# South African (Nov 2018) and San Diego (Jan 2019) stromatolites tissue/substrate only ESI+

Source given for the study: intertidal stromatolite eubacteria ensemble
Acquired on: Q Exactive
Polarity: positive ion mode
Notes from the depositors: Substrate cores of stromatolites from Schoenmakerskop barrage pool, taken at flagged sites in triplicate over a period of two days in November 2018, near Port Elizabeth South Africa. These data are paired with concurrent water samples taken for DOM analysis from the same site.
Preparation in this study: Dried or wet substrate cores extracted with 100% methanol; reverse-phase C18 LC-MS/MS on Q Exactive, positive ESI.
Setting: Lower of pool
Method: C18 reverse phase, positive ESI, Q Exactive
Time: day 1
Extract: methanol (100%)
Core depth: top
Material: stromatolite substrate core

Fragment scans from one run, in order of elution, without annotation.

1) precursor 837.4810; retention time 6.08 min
615.2819 (100), 633.2914 (22), 597.2680 (20), 600.2579 (20), 524.2402 (17), 542.2513 (12), 543.2595 (8), 615.1809 (5), 550.0833 (3), 528.2369 (3), 766.1685 (3)

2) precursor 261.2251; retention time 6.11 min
261.2247 (100), 85.1014 (22), 174.1006 (4)

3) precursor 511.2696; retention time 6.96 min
511.2697 (100), 411.2534 (13), 438.2383 (11), 483.2732 (9), 482.2284 (6), 437.2344 (6), 410.2438 (4), 423.2198 (4), 396.2294 (3), 465.2675 (3), 496.2436 (2), 245.2299 (2), 249.7696 (2), 189.9696 (2), 257.8401 (2), 137.1383 (2), 474.8262 (2), 381.0000 (2)

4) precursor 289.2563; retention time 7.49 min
289.2558 (100), 85.1013 (23), 90.9765 (18), 220.9350 (7), 262.1017 (2), 96.9338 (2), 157.8459 (2), 276.2623 (2), 135.0417 (2)

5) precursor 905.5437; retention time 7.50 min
615.2813 (100), 633.2891 (30), 600.2551 (23), 597.2701 (16), 524.2418 (13), 542.2534 (11), 543.2617 (6), 517.7713 (5), 539.4440 (4), 520.7361 (4), 241.1275 (4), 313.3832 (4), 694.9202 (4), 438.9120 (4), 226.1661 (4), 409.4284 (4), 85.0202 (3)

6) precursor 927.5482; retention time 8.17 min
571.2191 (100), 589.2340 (13), 631.2386 (10), 529.2072 (4), 649.2515 (3), 589.3132 (3), 329.8849 (2), 909.8628 (2)

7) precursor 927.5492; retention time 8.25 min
571.2189 (100), 649.2519 (57), 529.2081 (25), 631.2452 (17), 589.2286 (15), 617.2250 (13), 558.2090 (11), 588.2209 (10), 455.1730 (6), 499.2000 (5), 546.5574 (4), 757.7302 (4), 88.0492 (3), 239.8883 (3)

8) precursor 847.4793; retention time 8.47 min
623.2845 (100), 455.2170 (28), 827.4708 (23), 605.2728 (5), 456.2239 (4), 285.1595 (3), 371.3580 (2), 625.3041 (2), 378.0627 (2), 437.9220 (2), 212.1569 (2)

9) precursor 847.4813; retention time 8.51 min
623.2847 (100), 455.2193 (24), 827.4719 (24), 283.1441 (13), 456.2266 (7), 351.7676 (6)

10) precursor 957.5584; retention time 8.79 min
647.2357 (100), 574.2009 (23), 679.2614 (22), 615.2088 (19), 665.2427 (6), 724.7607 (6), 867.4622 (6), 391.0109 (5), 263.8868 (5)

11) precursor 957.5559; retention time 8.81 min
647.2352 (100), 574.2051 (27), 679.2592 (25), 615.2107 (16), 604.2142 (7), 532.1923 (5), 399.9441 (5), 389.9007 (5), 168.0275 (5), 181.1347 (5)

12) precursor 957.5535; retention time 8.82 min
647.2347 (100), 574.2041 (26), 679.2629 (25), 615.2112 (11), 939.9073 (7), 605.1886 (7), 619.1948 (6), 563.9341 (6), 84.1097 (5), 75.8826 (5)

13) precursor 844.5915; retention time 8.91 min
723.5168 (100), 347.2198 (60), 727.5097 (27), 757.5238 (21), 459.2711 (13), 699.5167 (13), 844.5869 (12), 387.2495 (9), 441.2633 (7), 780.2205 (5), 528.8094 (5), 148.0701 (5)

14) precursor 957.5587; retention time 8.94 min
647.2349 (100), 574.2062 (74), 604.2164 (32), 515.1936 (9), 920.6276 (8), 214.8912 (8), 234.0960 (8), 269.0568 (7)

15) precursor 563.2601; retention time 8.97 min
535.2707 (100), 563.2655 (66), 503.2441 (57), 111.0440 (51), 421.2390 (12), 476.2198 (11), 285.0142 (7), 420.2317 (6), 267.0030 (6), 477.2648 (4), 461.1974 (3), 488.2231 (3), 136.9395 (2)

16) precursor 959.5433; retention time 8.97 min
639.2303 (100), 607.2028 (100), 589.1934 (44), 444.2121 (26), 681.2371 (23), 621.2191 (22), 563.2169 (16), 649.2291 (15), 579.2091 (12), 507.2237 (11), 576.2103 (9), 535.2167 (6), 545.2036 (6), 607.1010 (6), 520.1943 (5), 869.5998 (5), 575.2194 (5), 426.2014 (5)

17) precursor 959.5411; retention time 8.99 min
639.2297 (100), 607.2032 (80), 589.1947 (46), 621.2206 (23), 444.2148 (20), 681.2375 (20), 563.2130 (16), 579.2062 (12), 649.2286 (9), 507.2241 (6), 402.2016 (6), 545.2041 (6), 576.2080 (6), 565.1961 (5), 91.8695 (5), 575.2029 (5), 561.1959 (4), 826.4932 (3)

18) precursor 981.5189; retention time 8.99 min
567.1849 (100), 671.1956 (60), 589.1944 (27), 703.2213 (27), 621.2219 (12), 585.1987 (8), 545.2022 (8), 629.1860 (7), 643.2008 (5), 611.1765 (4), 817.0444 (4), 547.1909 (3), 76.9304 (3), 135.1551 (2)

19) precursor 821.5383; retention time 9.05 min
821.5370 (100), 347.2199 (31), 497.3074 (18), 565.2992 (7), 184.0746 (5), 738.5115 (4), 706.1359 (4), 85.0285 (4), 213.1700 (4), 753.6489 (4), 197.8628 (4), 169.0923 (4)

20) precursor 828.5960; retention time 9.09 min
741.5272 (100), 347.2191 (37), 828.6000 (10), 587.4275 (8), 113.0597 (3), 459.2690 (3), 725.5328 (3), 249.1452 (3), 769.5231 (3), 663.8669 (2), 184.0737 (2), 595.4642 (2)

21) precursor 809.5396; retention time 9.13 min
809.5466 (100), 680.5079 (27), 791.6105 (11), 236.1498 (8), 252.1435 (7), 184.0726 (6), 662.4995 (5), 308.2275 (5), 391.7386 (5), 111.0100 (5), 86.9714 (4), 290.0806 (4)

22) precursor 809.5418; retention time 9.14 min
809.5461 (100), 791.6169 (31), 236.1495 (15), 146.9819 (12), 252.1439 (11), 237.1518 (11), 680.5040 (10), 662.4935 (8), 238.1541 (8), 429.0474 (7), 467.3965 (6), 118.0871 (5)

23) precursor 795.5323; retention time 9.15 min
795.5338 (100), 680.5071 (18), 634.5006 (10), 184.0735 (10), 356.3139 (5), 256.2607 (5), 162.9511 (5), 184.8569 (4), 553.5339 (4), 447.6863 (4), 178.1051 (4)

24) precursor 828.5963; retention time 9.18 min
741.5278 (100), 347.2193 (32), 828.5987 (14), 459.2710 (7), 587.4280 (6), 725.5308 (5), 113.0597 (4), 85.0286 (4), 769.5198 (3), 184.0736 (2)

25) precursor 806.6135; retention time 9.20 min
788.6035 (100), 236.1492 (87), 500.3942 (29), 524.3586 (20), 482.3842 (13), 144.1018 (13), 506.3467 (9), 162.1128 (5), 289.2168 (4), 85.0287 (2), 165.1279 (2), 773.1890 (2), 95.0852 (2)

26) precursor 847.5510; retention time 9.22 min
847.5538 (100), 569.2749 (38), 347.2190 (25), 773.4637 (21), 523.3232 (14), 551.2682 (5), 541.2902 (4), 85.0286 (4), 791.4797 (4), 565.3023 (4), 106.8722 (3), 256.0432 (3), 120.1001 (3), 91.9806 (3), 264.1004 (3), 111.8575 (3)

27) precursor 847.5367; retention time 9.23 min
569.2752 (100), 773.4644 (52), 347.2191 (40), 523.3250 (25), 791.4706 (14), 551.2651 (13), 256.0462 (11), 495.2785 (10), 513.2850 (10), 538.5132 (9), 525.2526 (8), 565.2924 (8), 202.9315 (7), 257.8523 (7), 148.0473 (6)

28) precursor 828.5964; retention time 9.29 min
741.5282 (100), 828.5916 (23), 347.2195 (11), 769.5195 (10), 329.2079 (10), 113.0598 (8), 725.5317 (8), 459.2751 (5), 723.5198 (5), 392.0930 (4), 186.0238 (4), 749.8947 (4), 347.3965 (4), 541.0479 (4)

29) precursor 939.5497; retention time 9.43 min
556.1959 (100), 629.2260 (82), 497.1828 (17), 569.1978 (5), 916.7220 (4), 524.1727 (4), 438.2420 (4), 148.0934 (3)

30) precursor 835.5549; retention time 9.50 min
835.5554 (100), 817.5409 (41), 497.3088 (14), 561.3027 (9), 347.2213 (6), 343.2256 (6), 109.0280 (5), 119.0495 (4)
